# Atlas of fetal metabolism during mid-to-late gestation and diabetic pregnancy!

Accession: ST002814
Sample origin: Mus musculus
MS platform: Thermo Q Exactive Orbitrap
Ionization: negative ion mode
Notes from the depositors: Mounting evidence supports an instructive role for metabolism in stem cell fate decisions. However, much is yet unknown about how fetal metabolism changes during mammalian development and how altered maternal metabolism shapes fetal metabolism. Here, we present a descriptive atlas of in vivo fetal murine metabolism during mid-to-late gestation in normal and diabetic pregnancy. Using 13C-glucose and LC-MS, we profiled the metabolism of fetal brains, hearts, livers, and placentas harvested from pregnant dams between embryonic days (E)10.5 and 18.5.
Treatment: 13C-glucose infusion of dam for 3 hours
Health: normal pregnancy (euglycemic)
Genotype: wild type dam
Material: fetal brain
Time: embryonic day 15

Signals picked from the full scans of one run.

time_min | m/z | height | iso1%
4.42 | 276.0174 | 2.6e4 | -
4.42 | 227.0915 | 2.5e4 | -
4.42 | 210.9849 | 2.3e4 | -
4.42 | 371.1118 | 2.1e4 | -
4.42 | 288.0572 | 1.9e4 | -
4.47 | 372.1038 | 1.6e5 | 28
4.47 | 130.0405 | 1.6e5 | -
4.47 | 207.0763 | 1.4e5 | -
4.47 | 130.1249 | 1.2e5 | -
4.47 | 342.0125 | 1.0e5 | -
4.47 | 169.0162 | 9.4e4 | -
4.47 | 153.0004 | 6.3e4 | -
4.47 | 130.1006 | 6.3e4 | -
4.47 | 370.0914 | 5.7e4 | -
4.47 | 173.9828 | 5.6e4 | -
4.47 | 363.0891 | 5.2e4 | -
4.47 | 217.0514 | 3.8e4 | -
4.47 | 130.1061 | 3.6e4 | -
4.47 | 324.1655 | 3.4e4 | -
4.47 | 160.9480 | 2.1e4 | -
4.47 | 305.1357 | 1.5e4 | -
4.52 | 325.9664 | 1.2e5 | -
4.52 | 322.1133 | 9.5e4 | -
4.52 | 152.0220 | 5.1e4 | -
4.52 | 196.0716 | 3.9e4 | -
4.52 | 264.0730 | 3.1e4 | -
4.52 | 231.0976 | 3.0e4 | -
4.52 | 130.0758 | 2.7e4 | -
4.52 | 142.0858 | 2.3e4 | -
4.52 | 205.0892 | 2.3e4 | -
4.52 | 144.0440 | 2.0e4 | -
4.52 | 173.9563 | 1.6e4 | -
4.58 | 280.0777 | 1.3e5 | 28
4.58 | 130.0702 | 1.0e5 | -
4.58 | 308.0725 | 9.4e4 | -
4.58 | 411.1256 | 5.8e4 | -
4.58 | 348.0901 | 5.1e4 | -
4.58 | 236.9789 | 4.7e4 | -
4.58 | 283.0879 | 4.4e4 | -
4.58 | 130.0925 | 3.8e4 | -
